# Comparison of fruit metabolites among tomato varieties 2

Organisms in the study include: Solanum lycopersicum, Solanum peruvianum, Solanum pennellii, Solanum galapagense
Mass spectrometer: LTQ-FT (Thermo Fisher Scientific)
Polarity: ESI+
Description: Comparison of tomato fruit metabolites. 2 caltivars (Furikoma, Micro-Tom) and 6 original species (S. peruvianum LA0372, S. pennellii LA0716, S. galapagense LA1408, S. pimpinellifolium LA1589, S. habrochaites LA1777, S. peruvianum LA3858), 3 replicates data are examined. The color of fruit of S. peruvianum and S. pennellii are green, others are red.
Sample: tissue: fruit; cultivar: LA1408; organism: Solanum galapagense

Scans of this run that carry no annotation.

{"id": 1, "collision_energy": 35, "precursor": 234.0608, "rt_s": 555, "ms2": [[219.2021,57],[217.0858,64],[216.0745,999],[206.1965,218],[198.1746,75],[192.1131,102],[189.9592,199],[188.1419,380],[185.9092,33],[177.9221,35],[174.1745,109],[170.0000,41],[169.1199,24],[168.1115,53],[166.0237,62],[161.9321,120],[154.0768,48],[152.0658,31],[147.9813,51],[145.9193,40],[144.9245,59],[136.0661,49],[117.0949,32],[107.0163,28],[92.9494,25],[70.0476,77]]}

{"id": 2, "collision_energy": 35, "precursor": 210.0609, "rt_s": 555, "ms2": [[192.9296,999],[174.9367,62]]}

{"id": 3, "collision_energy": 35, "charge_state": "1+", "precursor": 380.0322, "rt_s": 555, "ms2": [[311.9037,999]]}

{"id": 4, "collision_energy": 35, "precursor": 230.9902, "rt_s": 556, "ms2": [[213.1384,999],[212.2470,536],[199.1662,386],[189.2116,246],[187.0416,123],[175.1273,64],[171.0430,94],[147.1145,615],[129.9463,224],[120.1428,128],[105.0539,82]]}

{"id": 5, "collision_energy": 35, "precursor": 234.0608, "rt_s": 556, "ms2": [[216.2329,999],[215.0928,216],[207.0286,36],[205.9764,599],[180.1620,109],[172.1478,105],[167.9242,115],[166.2080,67],[150.1814,122],[145.1538,34],[121.1217,30],[119.0927,110],[105.0037,50]]}

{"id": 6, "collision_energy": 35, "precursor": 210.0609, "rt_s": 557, "ms2": [[192.9448,999],[175.0078,58]]}

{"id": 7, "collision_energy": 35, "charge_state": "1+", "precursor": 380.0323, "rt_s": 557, "ms2": [[311.9776,999]]}

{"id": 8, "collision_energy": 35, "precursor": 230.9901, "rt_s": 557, "ms2": [[217.1033,467],[213.0467,612],[203.2375,483],[202.0061,261],[199.0235,104],[187.1224,999],[175.1291,230],[157.1722,137],[155.1252,205],[147.1286,825],[142.0218,124],[84.0339,82]]}

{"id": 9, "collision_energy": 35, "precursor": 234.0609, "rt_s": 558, "ms2": [[217.2039,140],[216.1593,735],[211.1004,64],[206.1156,999],[198.0706,34],[193.1956,191],[192.1958,236],[191.2211,31],[189.9946,89],[188.0959,152],[186.1070,101],[174.1351,61],[173.0986,42],[162.1900,61],[161.1120,56],[160.0732,256],[156.2004,138],[152.0519,22],[148.8705,164],[148.1753,50],[146.0613,58],[136.9953,86],[133.8549,39],[129.1692,105],[124.1505,41]]}

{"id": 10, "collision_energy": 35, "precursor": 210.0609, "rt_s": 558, "ms2": [[192.9311,999],[174.9687,59]]}

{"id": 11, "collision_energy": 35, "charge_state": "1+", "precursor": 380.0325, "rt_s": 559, "ms2": [[311.9336,999]]}

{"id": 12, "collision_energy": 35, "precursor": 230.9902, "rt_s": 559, "ms2": [[213.2538,999],[211.9430,63],[199.2075,140],[186.9963,243],[157.0315,77],[147.1661,127],[127.1285,38]]}

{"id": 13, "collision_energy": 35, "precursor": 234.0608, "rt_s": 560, "ms2": [[216.1482,999],[206.1069,278],[193.2452,32],[192.1535,203],[191.0072,63],[190.1027,303],[189.1707,160],[188.1695,231],[177.8930,26],[176.2201,41],[174.1549,84],[163.1492,105],[162.1390,35],[161.1672,35],[149.0156,53],[147.1201,71],[145.1535,38],[138.0798,29],[134.0786,30],[133.1155,87],[119.1215,52],[118.0079,21],[109.1311,38],[108.0920,34]]}

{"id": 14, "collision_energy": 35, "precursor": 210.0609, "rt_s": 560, "ms2": [[192.8901,999],[175.0128,54]]}

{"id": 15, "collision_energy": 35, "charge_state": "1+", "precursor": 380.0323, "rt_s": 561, "ms2": [[311.9592,999]]}

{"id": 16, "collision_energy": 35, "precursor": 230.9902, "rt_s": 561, "ms2": [[217.0339,472],[216.2298,536],[212.9665,999],[207.8726,664],[203.2400,274],[200.1967,269],[199.0695,877],[194.1327,212],[189.0020,649],[184.1541,444],[173.0348,280],[172.0414,316],[161.1913,316],[157.1822,640],[148.1010,377],[83.9464,268]]}

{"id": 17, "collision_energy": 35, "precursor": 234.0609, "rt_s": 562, "ms2": [[216.1144,999],[215.2175,136],[193.2123,119],[191.8240,40],[191.0300,30],[190.0025,336],[188.0829,193],[177.0576,189],[160.1172,73],[148.9328,109],[135.0686,65],[134.0298,65],[99.0960,63],[96.9687,162],[88.0543,58]]}

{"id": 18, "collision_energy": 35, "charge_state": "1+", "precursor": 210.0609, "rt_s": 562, "ms2": [[192.9256,999],[175.0062,58]]}

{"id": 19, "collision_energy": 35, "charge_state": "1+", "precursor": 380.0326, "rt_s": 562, "ms2": [[311.9359,999]]}

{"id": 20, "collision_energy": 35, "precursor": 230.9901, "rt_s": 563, "ms2": [[214.1921,55],[212.9915,999],[203.1596,315],[194.9044,75],[186.8787,228],[185.2249,105],[184.1452,144],[171.0572,143],[153.1317,161],[147.1615,579],[110.1142,203]]}

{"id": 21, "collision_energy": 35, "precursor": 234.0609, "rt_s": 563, "ms2": [[219.0475,62],[214.9544,69],[206.1076,999],[202.1360,89],[190.9054,70],[190.1895,51],[189.2190,199],[188.0215,326],[186.2359,76],[182.0825,55],[177.1043,133],[173.9059,102],[155.1370,33],[150.1085,90],[147.1770,85],[137.0512,199],[135.1467,48],[130.8852,103],[119.1270,90],[110.1126,99],[81.0966,30],[69.9301,88]]}

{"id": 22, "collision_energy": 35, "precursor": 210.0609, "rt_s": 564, "ms2": [[192.9500,999],[175.0636,57]]}

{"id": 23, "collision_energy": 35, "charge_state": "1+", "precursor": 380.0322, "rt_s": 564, "ms2": [[311.9213,999]]}

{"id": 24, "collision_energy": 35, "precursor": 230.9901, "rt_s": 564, "ms2": [[212.8967,999],[211.0554,72],[203.1050,645],[174.9306,284],[170.9454,426],[149.1830,164],[146.1939,604],[145.1761,164],[101.0831,181]]}

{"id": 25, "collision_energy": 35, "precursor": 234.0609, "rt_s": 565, "ms2": [[225.2543,56],[217.0097,430],[216.2329,999],[206.2398,325],[196.2252,25],[192.1144,124],[190.9427,48],[189.9276,169],[188.1674,310],[186.2283,70],[178.1233,36],[175.2198,168],[174.1610,100],[173.0599,152],[169.1410,36],[164.1659,129],[156.0930,153],[143.1365,34],[122.1550,59],[114.1425,195],[69.9920,28]]}

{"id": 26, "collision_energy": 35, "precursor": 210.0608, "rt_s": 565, "ms2": [[192.9217,999],[175.0472,65]]}

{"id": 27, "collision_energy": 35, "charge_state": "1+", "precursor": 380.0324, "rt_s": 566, "ms2": [[311.9527,999]]}

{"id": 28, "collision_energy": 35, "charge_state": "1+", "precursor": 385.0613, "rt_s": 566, "ms2": [[367.1085,25],[353.1038,27],[349.1185,46],[322.9213,20],[308.0209,23],[192.9590,999],[175.0343,699],[157.1813,43],[146.9411,77],[139.0275,188],[129.1222,182]]}

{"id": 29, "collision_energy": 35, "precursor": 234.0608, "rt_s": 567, "ms2": [[224.1303,164],[217.1953,269],[216.1727,999],[215.1811,165],[206.1087,405],[198.1507,68],[192.9996,160],[192.0739,40],[190.1616,240],[188.0585,53],[180.1759,174],[173.1742,51],[171.8521,62],[166.0447,81],[163.1224,61],[162.0625,38],[156.1671,108],[155.1634,62],[137.1747,83],[128.1126,159],[126.9707,117],[122.1321,22],[114.1460,44],[107.0784,85]]}

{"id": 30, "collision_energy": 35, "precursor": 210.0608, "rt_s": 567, "ms2": [[192.9207,999],[174.9767,52]]}

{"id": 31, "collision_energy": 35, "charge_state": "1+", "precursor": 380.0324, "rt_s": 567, "ms2": [[311.9688,999],[311.3456,62]]}

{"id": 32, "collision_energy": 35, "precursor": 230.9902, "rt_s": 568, "ms2": [[222.8119,255],[213.2152,999],[202.8260,618],[199.0333,71],[189.1975,457],[187.1478,304],[186.1894,114],[175.0676,413],[169.0222,111],[148.0827,83],[147.1941,870],[143.1694,108],[108.8744,269]]}

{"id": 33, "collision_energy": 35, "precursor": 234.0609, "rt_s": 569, "ms2": [[219.0929,35],[216.1994,999],[215.2596,46],[206.1790,521],[204.2255,93],[193.0799,157],[191.0986,104],[190.1091,295],[188.1711,151],[182.0564,48],[180.8185,22],[168.8611,58],[157.0503,82],[156.1548,64],[152.0577,61],[119.0919,54],[110.1106,37],[102.9444,85]]}

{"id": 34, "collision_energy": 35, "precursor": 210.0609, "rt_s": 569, "ms2": [[192.9460,999],[175.0776,57]]}

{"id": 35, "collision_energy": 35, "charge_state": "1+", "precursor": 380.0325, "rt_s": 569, "ms2": [[311.9475,999]]}

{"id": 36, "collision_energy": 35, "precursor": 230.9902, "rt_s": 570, "ms2": [[214.8607,296],[213.2070,646],[203.1817,230],[187.1697,999],[175.1526,443],[171.9343,123],[157.0473,224],[147.1833,561]]}

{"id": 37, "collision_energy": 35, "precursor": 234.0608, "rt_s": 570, "ms2": [[216.9485,87],[216.1806,999],[210.8812,80],[206.1732,100],[204.1987,51],[189.9850,144],[188.0798,314],[186.1343,71],[178.1148,28],[171.9690,86],[163.8518,52],[163.1690,50],[156.1971,115],[151.9961,133],[151.0222,55],[150.0313,60],[147.0290,125],[136.0700,37],[127.9577,216],[122.9643,26],[116.0374,105],[115.1415,87],[114.0874,196],[108.0925,35]]}

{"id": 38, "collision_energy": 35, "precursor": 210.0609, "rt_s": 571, "ms2": [[192.9050,999],[174.9765,59]]}

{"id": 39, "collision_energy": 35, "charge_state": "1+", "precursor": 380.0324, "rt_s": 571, "ms2": [[311.9390,999]]}

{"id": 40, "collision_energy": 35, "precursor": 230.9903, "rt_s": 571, "ms2": [[213.1169,999],[203.1740,224],[199.2027,318],[189.1751,62],[188.1642,26],[185.9185,39],[185.0106,34],[175.1890,62],[163.1745,91],[157.0645,66],[147.1108,97],[139.0033,89],[122.9043,57],[110.0815,95],[105.0116,98],[91.1040,132]]}

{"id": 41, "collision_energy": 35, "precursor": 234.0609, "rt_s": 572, "ms2": [[217.0827,150],[216.2282,999],[215.2524,504],[206.1290,302],[204.0730,56],[193.2394,47],[192.1248,296],[188.2132,255],[180.1105,75],[175.2022,58],[167.9107,36],[159.0969,181],[151.9626,90],[150.0301,138],[136.1133,108],[116.0130,247],[109.1335,27],[104.9360,91],[104.1412,39],[100.0292,100],[96.1050,29]]}

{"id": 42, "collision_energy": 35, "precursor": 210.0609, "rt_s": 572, "ms2": [[192.8978,999],[175.0530,60]]}

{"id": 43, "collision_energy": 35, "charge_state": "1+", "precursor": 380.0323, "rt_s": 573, "ms2": [[311.8995,999]]}

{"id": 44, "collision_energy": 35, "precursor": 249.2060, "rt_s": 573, "ms2": [[231.0752,97],[174.9891,88],[173.0847,999],[133.0559,23],[117.1330,135],[115.0936,320]]}

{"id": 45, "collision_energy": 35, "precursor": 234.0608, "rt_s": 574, "ms2": [[225.2608,56],[216.9909,80],[216.1350,999],[206.0257,225],[198.1753,121],[193.0419,146],[190.1632,260],[188.0618,56],[176.1906,48],[127.1593,39]]}

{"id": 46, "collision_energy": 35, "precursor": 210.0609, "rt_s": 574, "ms2": [[192.9504,999],[175.0573,58]]}

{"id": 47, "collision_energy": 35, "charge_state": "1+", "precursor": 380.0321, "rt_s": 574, "ms2": [[311.9533,999]]}

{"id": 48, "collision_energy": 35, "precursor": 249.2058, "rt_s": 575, "ms2": [[231.0796,120],[203.0117,27],[193.1120,24],[189.2053,36],[175.1441,75],[173.1938,999],[117.1397,161],[115.1400,328],[101.0531,71]]}

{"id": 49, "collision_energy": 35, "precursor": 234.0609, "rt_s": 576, "ms2": [[216.0550,999],[206.0323,118],[198.1495,31],[192.0813,45],[189.0267,29],[188.2410,40],[177.1217,38],[163.0757,23],[156.2033,61],[136.1232,32],[95.9304,20]]}

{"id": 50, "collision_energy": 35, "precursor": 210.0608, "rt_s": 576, "ms2": [[192.9239,999],[175.0000,61]]}

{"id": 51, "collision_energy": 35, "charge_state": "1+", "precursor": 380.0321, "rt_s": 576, "ms2": [[311.9650,999],[311.3621,104]]}
